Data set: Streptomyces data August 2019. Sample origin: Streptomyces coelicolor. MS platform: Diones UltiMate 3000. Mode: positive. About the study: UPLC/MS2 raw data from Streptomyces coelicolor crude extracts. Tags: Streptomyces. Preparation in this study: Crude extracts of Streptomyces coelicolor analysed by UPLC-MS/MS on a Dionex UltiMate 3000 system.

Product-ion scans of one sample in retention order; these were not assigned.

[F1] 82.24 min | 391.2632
111.8605|17; 149.0230|23; 177.8800|19; 252.1117|24; 321.1826|100; 321.6858|39; 334.1905|46; 347.2171|22
348.2051|25; 391.2608|999

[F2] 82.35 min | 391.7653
61.0159|89; 97.0407|136; 118.9998|132; 321.6836|174; 358.7739|129; 391.7626|999

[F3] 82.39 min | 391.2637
85.0787|19; 86.9739|23; 91.8769|39; 142.1523|18; 314.1751|30; 321.1848|112; 341.2008|24; 361.0183|23
391.2610|999

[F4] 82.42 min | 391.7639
62.0259|29; 91.8836|45; 102.1242|29; 264.1143|43; 287.7132|34; 321.1829|39; 321.6858|81; 375.7523|30
391.7631|999

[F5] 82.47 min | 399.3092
84.9731|56; 91.8769|123; 399.3078|999

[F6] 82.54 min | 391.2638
90.0447|39; 98.0977|37; 150.0618|39; 222.9966|45; 266.9703|42; 321.1829|154; 368.4033|49; 391.2602|999

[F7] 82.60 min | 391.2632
57.9548|30; 113.9652|43; 119.0372|34; 292.1454|42; 301.1847|40; 314.1761|53; 321.1834|120; 391.2610|999

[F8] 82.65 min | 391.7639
126.0717|75; 251.1045|75; 264.1118|117; 269.9158|76; 321.1821|134; 322.8199|75; 324.9958|81; 362.7254|87
377.2452|115; 391.7632|999

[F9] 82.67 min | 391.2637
55.0527|49; 204.0042|70; 292.0009|55; 314.1731|142; 321.1821|87; 391.2613|999

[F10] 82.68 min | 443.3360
159.1267|59; 325.0517|65; 338.7251|62; 443.3351|999

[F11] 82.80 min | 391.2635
55.0478|15; 91.8830|30; 204.2579|22; 321.1838|116; 321.6860|21; 334.1899|29; 346.7117|26; 383.7479|30
391.2606|999

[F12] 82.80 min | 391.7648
64.9466|52; 76.9425|51; 250.2420|54; 313.1146|63; 355.7165|55; 377.2469|94; 391.7639|999

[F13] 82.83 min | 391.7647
191.0543|49; 301.1019|54; 321.6845|54; 355.7156|67; 359.2659|53; 391.7635|999

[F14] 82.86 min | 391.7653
61.0352|80; 321.6820|101; 391.7629|999

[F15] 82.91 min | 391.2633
57.0040|17; 149.1020|21; 321.1846|107; 355.2146|33; 375.2433|26; 391.2610|999

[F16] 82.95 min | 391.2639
91.8829|54; 257.9017|33; 321.1825|108; 341.1991|41; 355.2155|39; 362.2249|42; 391.2609|999

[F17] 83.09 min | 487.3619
56.0473|33; 68.0486|33; 439.2708|47; 443.1491|49; 446.2516|45; 469.8881|208; 469.9704|156; 470.0367|101
470.0891|62; 479.1122|59; 487.3606|999

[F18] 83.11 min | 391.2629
169.8914|56; 247.8320|58; 314.1747|91; 321.1835|163; 334.1950|74; 391.2607|999

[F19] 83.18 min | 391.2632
110.9405|35; 197.8943|42; 321.1833|121; 346.1619|37; 353.1627|40; 375.2439|50; 391.2613|999

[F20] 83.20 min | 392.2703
69.9015|54; 91.8834|114; 143.1329|60; 352.9270|65; 359.4225|66; 377.2464|74; 392.2686|999

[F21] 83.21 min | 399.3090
60.7429|51; 64.1530|54; 69.2284|56; 91.8833|117; 194.4296|81; 223.6207|63; 363.4994|67; 383.5695|74
399.3075|999

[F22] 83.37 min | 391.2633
65.9309|47; 201.0551|52; 214.0835|54; 316.9097|61; 321.1832|155; 391.2604|999

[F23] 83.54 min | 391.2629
54.0570|51; 192.8721|68; 193.8825|68; 321.1848|101; 391.2608|999

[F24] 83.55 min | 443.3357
111.0479|51; 166.8603|51; 293.6895|63; 300.9723|57; 392.4528|56; 412.3059|56; 436.5199|62; 443.3350|999

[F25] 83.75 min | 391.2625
149.0228|36; 172.0108|28; 289.9016|28; 321.1838|155; 321.6865|73; 375.2469|38; 379.6524|30; 391.2606|999

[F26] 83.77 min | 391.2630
91.8832|75; 189.1938|49; 237.0844|68; 246.2612|53; 256.2639|52; 288.0044|50; 319.8601|63; 321.1846|137
391.2605|999

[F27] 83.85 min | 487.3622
131.9204|61; 204.1415|59; 285.1253|60; 384.7060|62; 389.2896|61; 443.9458|67; 444.1447|79; 444.2068|74
469.8281|61; 469.9173|327; 469.9983|195; 470.0600|139; 470.1138|107; 487.3605|999

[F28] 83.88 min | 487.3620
83.9240|57; 90.9805|61; 90.9860|68; 118.9468|71; 118.9698|72; 149.0141|65; 159.9510|81; 451.4825|74
460.6784|79; 469.8832|297; 469.9710|221; 470.0343|191; 482.3403|89; 487.3620|999

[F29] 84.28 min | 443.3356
52.5521|40; 63.5409|43; 81.0509|51; 318.4843|59; 443.3346|999

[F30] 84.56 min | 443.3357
52.0244|55; 56.0159|61; 58.0252|67; 186.8324|92; 235.8031|74; 244.9634|92; 300.9875|93; 313.7774|74
347.7450|80; 407.3085|77; 440.7678|78; 443.3358|999

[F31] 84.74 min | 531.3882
101.1380|57; 300.7430|59; 395.2852|57; 440.0836|56; 444.8839|72; 450.0059|60; 450.7257|76; 469.8731|229
469.9593|206; 470.0260|140; 470.0790|100; 480.2563|58; 481.8875|58; 531.3860|999

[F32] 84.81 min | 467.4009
55.9709|61; 163.1607|54; 246.1854|164; 248.2007|999; 467.4011|589

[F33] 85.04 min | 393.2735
76.9198|59; 91.8839|119; 116.8719|60; 140.1518|62; 242.1376|56; 282.1974|59; 310.2252|73; 393.2717|999

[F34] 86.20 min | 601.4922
51.0820|53; 59.9826|64; 87.9122|64; 359.2670|287; 373.2820|307; 489.3465|72; 601.4904|999

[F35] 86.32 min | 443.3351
51.9328|38; 104.8563|46; 118.9344|50; 359.7944|66; 443.3348|999

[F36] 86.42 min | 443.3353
51.0389|34; 53.0528|37; 69.9856|35; 98.8609|37; 108.0187|39; 161.1611|42; 201.7987|48; 300.7599|50
443.3349|999

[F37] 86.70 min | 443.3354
113.8858|59; 140.8712|52; 228.0407|56; 395.2407|70; 441.5219|60; 443.3340|999

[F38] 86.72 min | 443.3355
51.0294|33; 91.8777|48; 113.0101|44; 139.1191|39; 148.0180|39; 175.9129|43; 396.0082|44; 410.1386|45
443.3347|999

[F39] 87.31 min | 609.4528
73.0898|47; 323.2950|47; 392.2696|209; 445.7937|58; 445.9737|57; 469.8509|195; 469.9453|212; 470.0159|182
470.0679|104; 609.4518|999

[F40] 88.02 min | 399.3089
64.9114|47; 91.8839|119; 289.1159|62; 399.3072|999

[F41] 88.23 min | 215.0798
55.9788|56; 60.0826|48; 91.9039|70; 132.9301|447; 146.1765|54; 150.9405|300; 215.0786|999

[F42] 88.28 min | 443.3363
72.8980|35; 78.8969|38; 299.9059|47; 351.9081|47; 408.1426|51; 443.3350|999

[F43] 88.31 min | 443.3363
56.9966|28; 70.9521|33; 159.9105|31; 299.9493|47; 443.3348|999

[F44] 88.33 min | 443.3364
67.0424|31; 80.9921|31; 81.0037|37; 86.1091|30; 87.9241|32; 284.1418|43; 389.6653|37; 430.9713|40
443.3343|999

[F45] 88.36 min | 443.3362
71.3078|28; 73.3062|31; 75.3739|34; 80.2414|33; 94.0553|36; 94.6668|30; 102.5661|31; 117.4969|37
125.3343|38; 427.5334|43; 443.3348|999

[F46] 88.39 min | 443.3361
57.0304|53; 64.9751|54; 163.9311|61; 166.2023|60; 186.9373|60; 226.8220|78; 297.9407|64; 345.3580|65
387.2364|65; 415.9381|70; 443.3343|999

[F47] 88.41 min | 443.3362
75.9820|51; 91.8827|76; 117.8602|85; 117.8939|77; 118.1321|70; 193.0861|69; 292.8553|59; 327.2753|70
333.1781|71; 402.2325|63; 443.3353|999

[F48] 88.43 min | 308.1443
168.8929|27; 202.8952|100; 220.9055|105; 236.8596|27; 308.1432|999

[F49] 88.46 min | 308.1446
58.0751|21; 184.8841|43; 202.8957|104; 220.9056|188; 229.8842|27; 243.9228|32; 308.1431|999

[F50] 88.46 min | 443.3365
51.9807|39; 64.8939|48; 102.0288|56; 137.9234|61; 299.9721|83; 351.8708|59; 386.7745|53; 443.3340|999

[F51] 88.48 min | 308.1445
83.8887|30; 184.8852|63; 202.8949|166; 220.9056|271; 238.9165|40; 243.9224|49; 308.1430|999

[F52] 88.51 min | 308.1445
69.9885|24; 138.9331|31; 184.8848|59; 202.8951|185; 220.9057|246; 225.9112|32; 238.9168|28; 243.9232|56
308.1430|999

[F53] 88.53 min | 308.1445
91.8773|35; 138.9487|32; 144.0889|33; 184.8849|82; 202.8946|176; 220.9061|280; 243.9225|68; 297.2272|34
308.1427|999

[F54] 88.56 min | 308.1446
84.0413|25; 184.8845|39; 202.8951|192; 220.9057|292; 238.9152|37; 268.2627|39; 308.1431|999

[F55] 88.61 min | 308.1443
51.9836|28; 66.9943|27; 91.8835|35; 184.8844|70; 192.9115|34; 202.8949|217; 220.9059|354; 243.9218|62
255.0348|35; 282.1245|33; 308.1430|999

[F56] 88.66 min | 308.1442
108.9327|35; 129.8780|39; 184.8851|70; 202.8947|144; 220.9058|303; 238.9163|52; 243.9219|53; 308.1425|999

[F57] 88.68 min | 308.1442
50.9740|29; 63.9443|35; 184.8855|48; 202.8957|216; 220.9063|183; 238.9174|49; 243.9225|46; 244.1370|34
280.0228|43; 298.3310|37; 308.1431|999

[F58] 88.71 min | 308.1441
72.0541|34; 184.8845|46; 195.1391|34; 202.8951|159; 204.9400|34; 220.9061|245; 301.3021|40; 308.1432|999

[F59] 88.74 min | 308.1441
50.9078|33; 151.9770|36; 202.8953|143; 215.0213|41; 220.9060|202; 237.9800|45; 308.1433|999

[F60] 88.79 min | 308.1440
202.8958|162; 220.9061|216; 238.9177|44; 248.9247|57; 308.1433|999

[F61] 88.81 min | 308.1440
202.8956|162; 220.9053|232; 244.7502|36; 308.1431|999

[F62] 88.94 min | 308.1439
78.9810|51; 86.9485|46; 202.8962|124; 220.9070|116; 264.9998|46; 308.1432|999

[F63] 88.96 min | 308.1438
91.8828|50; 117.0477|51; 163.0518|50; 202.8952|134; 220.9062|141; 296.7173|61; 308.1436|999

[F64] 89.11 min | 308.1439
75.0560|65; 202.8947|105; 220.9061|127; 260.7228|55; 308.1429|999

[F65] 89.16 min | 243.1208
53.0365|45; 87.8778|53; 114.9564|125; 160.9494|53; 178.9595|278; 243.1202|999

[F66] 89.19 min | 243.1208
67.0450|43; 80.0294|50; 91.8770|64; 114.9565|163; 178.9597|238; 243.1198|999

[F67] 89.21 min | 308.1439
53.1104|50; 79.2104|62; 86.3524|61; 100.5340|59; 132.5485|72; 163.5226|60; 202.8957|137; 220.9060|155
283.4015|63; 308.1430|999

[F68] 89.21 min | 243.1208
50.9196|46; 96.8690|43; 114.9566|148; 160.9486|59; 175.9492|52; 178.9600|234; 243.1200|999

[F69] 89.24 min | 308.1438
111.0479|48; 184.8840|87; 202.8952|158; 220.9060|134; 306.1528|58; 308.1433|999

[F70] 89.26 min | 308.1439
61.9021|46; 74.9384|55; 77.0906|50; 114.1429|47; 115.0045|59; 202.8951|145; 220.9053|138; 265.1997|52
308.1431|999

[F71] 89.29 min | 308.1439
51.9650|51; 55.9994|58; 58.9339|55; 202.8956|158; 220.9065|122; 308.1429|999
